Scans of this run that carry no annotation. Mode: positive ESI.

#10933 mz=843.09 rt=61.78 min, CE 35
dominant (over 30%):
280.349; 488.513; 730.701; 825.780; 828.387
intermediate (5 to 30%):
581.355; 609.078; 761.653; 797.137; 803.397

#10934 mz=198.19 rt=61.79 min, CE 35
dominant (over 30%):
68.941; 82.915; 96.945; 99.965; 110.985; 128.078; 180.104
intermediate (5 to 30%):
70.897; 72.017; 81.100; 90.986; 95.939; 98.940; 106.969; 109.115; 114.138; 120.971; 123.003; 124.145; 125.035; 152.055; 157.071; 170.089; 184.146
minor (up to 5%):
109.847; 112.979; 181.059

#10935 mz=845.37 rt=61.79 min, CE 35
dominant (over 30%):
441.355; 513.674; 587.343; 691.615; 762.408; 764.761; 780.921; 832.587
intermediate (5 to 30%):
551.081; 688.474; 733.512; 801.064; 835.008; 845.359

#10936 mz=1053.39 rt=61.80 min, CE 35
dominant (over 30%):
335.980; 996.339
intermediate (5 to 30%):
562.437; 681.620; 751.846

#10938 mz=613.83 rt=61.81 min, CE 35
dominant (over 30%):
421.279; 443.437; 455.348; 465.161; 512.132; 553.364; 569.983; 578.631; 595.523
intermediate (5 to 30%):
200.033; 294.993; 427.270; 436.406; 485.295; 536.247; 577.172; 594.874

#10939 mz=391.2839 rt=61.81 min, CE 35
dominant (over 30%):
149.002; 150.025; 166.879; 260.987; 279.051; 279.979; 356.745; 374.278; 375.244
intermediate (5 to 30%):
133.007; 135.140; 151.053; 153.072; 155.032; 159.948; 163.064; 167.908; 182.834; 185.081; 200.957; 217.241; 229.290; 230.844; 233.067; 239.144; 258.971; 262.083; 296.727; 306.111; 331.390; 338.896; 340.726; 342.787; 343.396; 349.298; 351.285

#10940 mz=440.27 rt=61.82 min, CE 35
dominant (over 30%):
313.360; 397.227; 399.200; 402.928; 412.506; 419.340; 421.693
intermediate (5 to 30%):
178.998; 203.027; 205.182; 206.798; 211.078; 237.266; 308.063; 311.120; 350.104; 356.936; 365.768; 370.974; 372.913; 376.115; 379.255; 380.329; 383.314; 386.768; 404.824; 422.319

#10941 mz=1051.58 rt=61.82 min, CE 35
dominant (over 30%):
425.120; 626.711; 794.579; 802.569

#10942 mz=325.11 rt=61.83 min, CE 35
dominant (over 30%):
268.162; 269.181
intermediate (5 to 30%):
307.215
minor (up to 5%):
213.150; 288.915

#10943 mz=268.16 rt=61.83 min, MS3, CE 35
dominant (over 30%):
212.067
intermediate (5 to 30%):
252.088
minor (up to 5%):
213.090

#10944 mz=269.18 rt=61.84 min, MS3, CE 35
dominant (over 30%):
212.107; 213.016
intermediate (5 to 30%):
253.286

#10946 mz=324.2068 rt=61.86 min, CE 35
dominant (over 30%):
268.163
minor (up to 5%):
212.049

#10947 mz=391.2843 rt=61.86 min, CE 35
dominant (over 30%):
148.956; 150.067; 166.895; 278.975; 279.983; 343.264; 357.194; 361.065; 369.136; 374.291; 375.017
intermediate (5 to 30%):
118.899; 127.088; 137.040; 139.119; 155.003; 165.084; 167.926; 177.113; 192.798; 198.978; 208.937; 251.200; 259.223; 283.791; 318.090; 320.676; 329.294; 350.938; 362.151
minor (up to 5%):
334.197

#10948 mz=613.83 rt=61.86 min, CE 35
dominant (over 30%):
196.004; 255.018; 303.223; 363.852; 451.853; 455.424; 540.256; 549.658; 553.043; 557.255; 568.100; 588.017; 596.582
intermediate (5 to 30%):
231.139; 355.707; 439.165; 519.374; 535.378; 556.383; 578.243; 594.847; 604.747

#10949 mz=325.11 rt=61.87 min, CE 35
dominant (over 30%):
268.172; 269.206
intermediate (5 to 30%):
288.999; 307.157
minor (up to 5%):
258.878

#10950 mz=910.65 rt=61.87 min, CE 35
dominant (over 30%):
722.531; 771.558; 803.611
intermediate (5 to 30%):
261.288; 422.250; 594.125; 633.529; 652.246; 668.263; 709.451; 721.331; 742.234; 743.527; 774.998; 779.657; 807.384; 847.060; 856.559; 857.285; 863.814; 866.624; 867.509; 874.268; 883.454; 893.209; 900.723
minor (up to 5%):
552.132; 567.519; 834.923; 851.209

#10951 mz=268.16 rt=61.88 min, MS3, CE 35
dominant (over 30%):
212.085
intermediate (5 to 30%):
252.108

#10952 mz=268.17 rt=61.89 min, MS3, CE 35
dominant (over 30%):
212.105
intermediate (5 to 30%):
213.056; 252.105
minor (up to 5%):
183.234

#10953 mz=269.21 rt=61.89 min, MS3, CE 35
dominant (over 30%):
212.122; 213.110
intermediate (5 to 30%):
253.225

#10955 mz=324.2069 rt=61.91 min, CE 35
dominant (over 30%):
268.241
minor (up to 5%):
212.067

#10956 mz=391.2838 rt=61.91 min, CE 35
dominant (over 30%):
149.011; 150.071; 166.890; 192.893; 232.923; 260.882; 279.052; 280.005; 343.003; 356.958; 373.701; 374.403; 375.178
intermediate (5 to 30%):
125.011; 126.921; 143.107; 144.813; 147.058; 151.072; 167.898; 211.136; 221.082; 231.007; 248.294; 250.952; 271.020; 287.311; 295.144; 313.139; 320.864; 325.065; 328.202; 332.192; 334.261; 348.115; 360.774

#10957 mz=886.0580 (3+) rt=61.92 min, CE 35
dominant (over 30%):
1226.983; 1227.598; 1914.590; 1965.171; 1986.560; 1992.990; 1996.513; 1999.255
intermediate (5 to 30%):
493.042; 623.185; 703.924; 947.999; 1003.256; 1196.878; 1219.100; 1228.269; 1250.635; 1406.518; 1830.801; 1923.252; 1933.854; 1937.535; 1950.337; 1956.963; 1962.982; 1964.129; 1966.349; 1967.978; 1969.416; 1971.955; 1978.407; 1980.357; 1981.239; 1984.725; 1987.879; 1989.880

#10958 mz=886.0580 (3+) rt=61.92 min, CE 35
dominant (over 30%):
1227.149; 1895.126; 1910.236; 1947.237; 1958.040; 1988.965; 1994.069; 1995.764; 1997.512
intermediate (5 to 30%):
501.869; 703.803; 745.753; 831.826; 926.959; 948.099; 1028.470; 1196.601; 1218.191; 1250.375; 1822.188; 1870.806; 1881.897; 1929.078; 1933.288; 1940.442; 1944.048; 1948.185; 1953.555; 1962.060; 1968.986; 1975.701; 1976.503; 1981.078; 1983.228; 1986.260; 1994.935

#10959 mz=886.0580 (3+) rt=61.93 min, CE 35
dominant (over 30%):
1227.176; 1929.269; 1988.415
intermediate (5 to 30%):
623.149; 703.950; 762.258; 926.970; 948.027; 974.230; 1028.561; 1218.171; 1218.857; 1244.701; 1250.607; 1298.272; 1406.579; 1846.004; 1871.171; 1918.370; 1939.387; 1946.748; 1947.689; 1949.887; 1951.782; 1954.867; 1957.290; 1966.314; 1969.728; 1971.020; 1973.532; 1975.015; 1977.794; 1978.780; 1986.066; 1994.109; 1996.996

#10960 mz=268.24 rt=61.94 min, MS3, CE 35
dominant (over 30%):
212.079
intermediate (5 to 30%):
252.186

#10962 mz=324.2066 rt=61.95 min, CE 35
dominant (over 30%):
268.169
minor (up to 5%):
212.108

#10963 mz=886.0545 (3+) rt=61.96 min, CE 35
dominant (over 30%):
1227.130; 1916.183; 1952.590; 1982.368; 1991.456
intermediate (5 to 30%):
762.213; 826.170; 846.434; 948.048; 1003.553; 1028.636; 1218.127; 1250.292; 1298.126; 1406.561; 1826.086; 1904.388; 1921.447; 1929.654; 1935.266; 1937.058; 1941.391; 1943.742; 1944.836; 1945.593; 1956.781; 1958.272; 1967.276; 1969.006; 1970.176; 1973.946; 1980.366; 1986.819; 1990.249; 1995.807; 1999.308

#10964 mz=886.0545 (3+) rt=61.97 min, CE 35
dominant (over 30%):
1946.905; 1973.012; 1979.846; 1980.980; 1985.657
intermediate (5 to 30%):
703.937; 1218.521; 1227.149; 1913.995; 1919.011; 1922.912; 1927.396; 1931.453; 1940.349; 1953.645; 1955.832; 1966.317; 1967.964; 1968.847; 1969.970; 1972.090; 1973.758; 1974.740; 1983.383; 1986.751; 1989.147; 1991.545; 1996.062
minor (up to 5%):
704.577; 742.348; 812.253; 1250.552; 1348.623; 1960.524; 1962.457; 1999.564

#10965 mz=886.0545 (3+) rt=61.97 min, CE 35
dominant (over 30%):
703.719; 1227.263; 1923.181; 1959.994; 1971.157; 1975.027; 1980.932; 1984.248; 1999.226
intermediate (5 to 30%):
604.861; 622.946; 748.954; 762.335; 1084.492; 1197.061; 1218.580; 1244.637; 1250.609; 1406.580; 1903.091; 1916.181; 1925.584; 1928.476; 1951.652; 1952.575; 1954.510; 1962.746; 1964.521; 1967.740; 1982.749; 1986.448; 1990.819; 1993.609; 1995.087; 1996.027; 1998.331

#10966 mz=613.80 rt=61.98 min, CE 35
dominant (over 30%):
189.195; 216.132; 431.082; 463.256; 485.364; 538.844; 570.276; 595.351; 596.012
intermediate (5 to 30%):
253.081; 279.038; 445.535; 449.065; 454.528; 467.428; 497.275

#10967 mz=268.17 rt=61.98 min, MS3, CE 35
dominant (over 30%):
212.020
intermediate (5 to 30%):
252.198

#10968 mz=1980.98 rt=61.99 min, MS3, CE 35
dominant (over 30%):
1893.897; 1895.367; 1913.294; 1931.867; 1956.179; 1968.629; 1976.810; 1977.778; 1978.507
intermediate (5 to 30%):
1739.556; 1774.587; 1793.840; 1797.283; 1802.974; 1862.076; 1870.620; 1877.634; 1898.897; 1900.841; 1905.472; 1908.700; 1921.357; 1934.928; 1937.269; 1943.578; 1947.502; 1948.744; 1950.116; 1953.958; 1957.973; 1961.740; 1965.306; 1969.745; 1971.844; 1973.126; 1975.208

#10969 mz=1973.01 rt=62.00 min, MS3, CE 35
dominant (over 30%):
1847.753; 1916.778; 1927.996; 1931.702; 1945.101; 1948.440; 1953.256
intermediate (5 to 30%):
1782.673; 1800.692; 1863.722; 1872.826; 1874.458; 1890.088; 1897.295; 1898.233; 1905.568; 1908.798; 1909.655; 1911.188; 1921.137; 1923.250; 1928.665; 1932.784; 1933.960; 1934.637; 1939.094; 1945.925; 1949.512; 1955.726; 1958.510; 1965.469; 1966.210; 1969.903; 1970.792
minor (up to 5%):
1902.931; 1939.948

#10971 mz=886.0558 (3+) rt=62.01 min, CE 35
dominant (over 30%):
1709.130; 1869.389; 1915.072; 1978.061; 1983.403; 1989.235; 1999.912
intermediate (5 to 30%):
740.186; 946.263; 948.088; 1196.792; 1227.038; 1227.993; 1406.412; 1692.800; 1749.123; 1797.721; 1849.888; 1904.540; 1925.867; 1931.853; 1935.831; 1940.198; 1943.400; 1962.789; 1964.699; 1966.844; 1967.460; 1975.855; 1980.641; 1982.236; 1990.348; 1991.265; 1993.256; 1996.989; 1999.289

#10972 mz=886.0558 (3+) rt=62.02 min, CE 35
dominant (over 30%):
1942.407; 1972.969
intermediate (5 to 30%):
622.914; 703.644; 762.475; 812.436; 824.880; 835.367; 985.552; 1218.336; 1226.864; 1406.701; 1787.974; 1825.134; 1885.697; 1917.363; 1920.058; 1932.037; 1936.916; 1941.220; 1947.717; 1951.369; 1961.000; 1977.929; 1979.374; 1982.538; 1986.684; 1988.540; 1995.110; 1996.840
minor (up to 5%):
605.114; 1871.381; 1957.779; 1970.913; 1981.783; 1998.628

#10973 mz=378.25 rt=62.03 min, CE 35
dominant (over 30%):
109.105; 112.884; 117.031; 141.033; 157.076; 184.976; 197.201; 262.768; 302.824; 328.859; 360.024; 360.978
intermediate (5 to 30%):
125.101; 146.892; 153.029; 289.306

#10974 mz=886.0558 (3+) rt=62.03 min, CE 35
dominant (over 30%):
1867.932; 1879.791; 1939.758; 1963.164; 1971.561; 1977.891; 1982.477; 1988.517
intermediate (5 to 30%):
501.837; 623.150; 704.305; 927.396; 1218.454; 1227.041; 1227.876; 1244.729; 1407.490; 1914.377; 1921.354; 1924.877; 1927.749; 1929.168; 1942.191; 1953.077; 1954.134; 1960.805; 1962.024; 1968.866; 1972.247; 1976.187; 1977.207; 1979.645; 1981.116; 1983.394; 1991.193; 1993.834

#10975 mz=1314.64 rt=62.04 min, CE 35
dominant (over 30%):
1083.710; 1262.093; 1268.854
intermediate (5 to 30%):
836.356; 1279.962; 1292.218

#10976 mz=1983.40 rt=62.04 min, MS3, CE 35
dominant (over 30%):
1908.666; 1920.995; 1944.340; 1970.020; 1971.064; 1980.369
intermediate (5 to 30%):
1869.481; 1872.444; 1883.603; 1890.139; 1906.662; 1909.359; 1910.257; 1950.500; 1954.478; 1957.774; 1960.300; 1963.332; 1973.326; 1975.761; 1979.216; 1981.018; 1981.764
minor (up to 5%):
1793.436; 1879.729; 1887.729; 1911.117; 1917.804; 1919.004; 1929.963; 1934.017; 1935.605; 1940.553; 1951.816; 1966.206; 1977.038

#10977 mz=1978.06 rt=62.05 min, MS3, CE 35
dominant (over 30%):
1949.149; 1965.924; 1974.093
intermediate (5 to 30%):
1891.531; 1908.805; 1910.063; 1916.174; 1921.363; 1930.863; 1957.632; 1959.938; 1963.933; 1975.885
minor (up to 5%):
1361.454; 1773.955; 1817.809; 1878.662; 1888.276; 1900.268; 1906.193; 1914.888; 1936.756; 1950.215; 1954.468; 1955.398; 1956.027; 1956.839; 1958.656; 1965.191; 1968.176; 1969.445; 1970.785

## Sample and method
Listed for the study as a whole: food metagenome, blank sample
Instrument: LTQ-FT (Thermo Fisher Scientific)
Sample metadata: food: Liquid milk; organism: food metagenome
Project: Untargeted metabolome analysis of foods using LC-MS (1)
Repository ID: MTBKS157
